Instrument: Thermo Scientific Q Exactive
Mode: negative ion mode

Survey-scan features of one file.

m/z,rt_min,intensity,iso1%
199.170,9.14,2.0e5,-
203.868,9.14,1.8e5,-
215.837,9.14,1.8e5,-
146.988,9.14,1.2e5,-
164.102,9.14,1.0e5,-
532.175,9.14,1.0e5,-
348.139,9.14,8.6e4,-
220.970,9.14,5.8e4,-
185.118,9.14,5.7e4,-
314.905,9.14,5.2e4,-
207.865,9.14,4.9e4,-
160.935,9.14,4.4e4,-
409.091,9.14,4.4e4,-
180.066,9.14,4.2e4,-
101.060,9.16,3.6e5,-
223.798,9.16,3.3e5,-
165.007,9.16,2.7e5,-
148.906,9.16,2.1e5,-
146.061,9.16,1.3e5,-
356.171,9.16,1.3e5,-
403.073,9.16,1.1e5,-
99.926,9.16,9.9e4,-
138.860,9.16,8.7e4,-
298.016,9.16,8.3e4,-
275.968,9.16,6.4e4,-
164.042,9.16,6.3e4,-
172.142,9.16,5.2e4,-
327.181,9.16,4.7e4,-
308.080,9.16,4.5e4,-
385.108,9.18,1.6e5,-
158.939,9.18,1.1e5,-
71.013,9.18,9.5e4,-
105.955,9.18,7.0e4,-
309.170,9.18,5.7e4,-
226.801,9.18,5.5e4,-
387.096,9.18,4.7e4,-
164.095,9.21,1.7e5,-
273.972,9.21,7.9e4,-
209.948,9.21,6.1e4,-
378.214,9.21,5.2e4,-
78.918,9.21,5.1e4,-
131.071,9.21,4.4e4,-
256.005,9.23,1.1e5,-
248.053,9.23,9.5e4,-
130.050,9.23,6.6e4,-
258.002,9.23,4.2e4,-
189.070,9.25,3.9e5,11
267.094,9.25,3.8e5,-
218.006,9.25,2.7e5,-
122.033,9.25,1.9e5,-
306.083,9.25,1.7e5,-
148.040,9.25,1.4e5,-
204.098,9.25,9.2e4,-
323.064,9.25,8.9e4,-
210.040,9.25,6.7e4,-
193.910,9.25,5.5e4,-
105.979,9.25,5.1e4,-
139.051,9.25,4.5e4,-
332.011,9.25,4.3e4,-
236.879,9.25,4.2e4,-
95.025,9.28,2.7e5,-
238.039,9.28,1.5e5,-
201.124,9.28,1.4e5,-
165.143,9.28,9.4e4,-
216.051,9.28,8.4e4,-
125.854,9.28,7.8e4,-
190.050,9.28,7.7e4,-
286.067,9.28,6.8e4,-
240.075,9.28,6.3e4,-
141.067,9.28,6.1e4,-
166.072,9.28,5.3e4,-
128.900,9.28,4.7e4,-
183.004,9.28,4.5e4,-
216.087,9.28,4.2e4,-
280.050,9.30,1.6e5,-
207.077,9.30,8.1e4,-
140.963,9.30,6.0e4,-
404.063,9.30,4.2e4,-
123.946,9.32,7.0e4,-
140.963,9.32,6.3e4,-
164.035,9.32,6.3e4,-
219.006,9.32,5.5e4,-
145.050,9.32,5.1e4,-
164.046,9.32,4.5e4,-
388.183,9.37,7.9e4,-
392.068,9.37,7.0e4,-
282.096,9.37,6.0e4,-
218.066,9.37,5.8e4,-
276.061,9.40,3.3e5,12
300.106,9.40,2.8e5,-
111.020,9.40,2.7e5,-
303.080,9.40,2.6e5,-
318.028,9.40,2.1e5,-
445.199,9.40,1.9e5,-
459.195,9.40,8.9e4,-
346.015,9.40,7.7e4,-
240.085,9.40,7.4e4,-
221.104,9.40,7.3e4,-
364.124,9.40,7.2e4,-
316.071,9.40,7.0e4,-
236.992,9.40,6.7e4,-
444.203,9.40,5.5e4,-
187.107,9.40,5.2e4,-
385.072,9.40,5.2e4,-
400.054,9.40,4.8e4,-
405.164,9.40,4.5e4,-
437.504,9.40,4.3e4,-
132.981,9.42,1.1e5,-
219.006,9.42,7.9e4,-
141.070,9.42,6.8e4,-
217.104,9.42,6.4e4,-
376.092,9.42,6.2e4,-
323.080,9.42,6.0e4,-
292.027,9.42,5.7e4,-
123.988,9.42,5.6e4,-
298.043,9.42,4.6e4,-
303.119,9.42,4.5e4,-
218.006,9.44,3.8e5,-
260.083,9.44,1.2e5,-
189.041,9.44,5.4e4,-
181.009,9.44,4.1e4,-
135.045,9.47,1.2e5,-
165.055,9.47,7.7e4,-
155.027,9.47,6.1e4,-
229.009,9.47,5.4e4,-
143.021,9.47,5.3e4,-
181.073,9.49,3.3e5,-
164.139,9.49,2.3e5,-
233.064,9.49,1.3e5,-
283.103,9.49,1.1e5,-
110.036,9.49,8.9e4,-
162.056,9.49,8.6e4,-
242.151,9.49,7.6e4,-
87.020,9.49,6.3e4,-
393.134,9.49,5.6e4,-
220.146,9.49,4.9e4,-
250.144,9.49,4.7e4,-
235.061,9.49,4.3e4,-
171.832,9.51,1.5e5,-
256.236,9.51,1.3e5,-
295.166,9.51,1.0e5,-
227.793,9.51,8.6e4,-
267.090,9.51,8.2e4,-
351.123,9.51,7.1e4,-
470.215,9.51,6.6e4,-
464.207,9.51,6.2e4,-
241.217,9.51,5.4e4,-
89.035,9.51,5.0e4,-
415.067,9.51,4.6e4,-
382.116,9.54,1.7e5,-
95.980,9.54,1.5e5,-
335.105,9.54,1.2e5,-
399.142,9.54,9.2e4,-
175.001,9.54,8.4e4,-
125.035,9.54,7.1e4,-
169.833,9.56,4.1e5,-
343.172,9.56,3.4e5,-
194.045,9.56,3.3e5,-
170.079,9.56,2.3e5,-
113.060,9.56,2.1e5,-
219.077,9.56,1.7e5,-
317.148,9.56,1.6e5,-
242.078,9.56,1.5e5,19
171.830,9.56,1.2e5,-
227.074,9.56,1.2e5,-
414.245,9.56,1.2e5,-
221.154,9.56,1.2e5,-
384.115,9.56,1.1e5,-
453.189,9.56,1.1e5,-
299.137,9.56,1.0e5,-
244.099,9.56,1.0e5,-
214.069,9.56,9.9e4,-
371.179,9.56,9.1e4,-
173.828,9.56,9.0e4,-
166.063,9.56,7.5e4,-
170.082,9.56,7.4e4,-
227.985,9.56,7.3e4,-
280.949,9.56,6.4e4,-
430.223,9.58,4.3e5,26
317.139,9.58,3.9e5,10
76.970,9.58,3.8e5,-
219.100,9.58,3.3e5,-
283.264,9.58,3.1e5,-
216.830,9.58,2.9e5,-
321.080,9.58,1.7e5,-
306.049,9.58,1.7e5,-
120.016,9.58,1.7e5,-
136.861,9.58,1.7e5,-
236.105,9.58,1.6e5,-
190.042,9.58,1.4e5,-
409.147,9.58,1.4e5,-
377.122,9.58,1.4e5,-
264.031,9.58,1.3e5,-
96.977,9.58,1.1e5,-
308.044,9.58,1.0e5,-
285.156,9.58,8.7e4,-
512.225,9.58,8.4e4,-
311.043,9.58,7.5e4,-
512.285,9.58,7.5e4,-
379.118,9.58,7.2e4,-
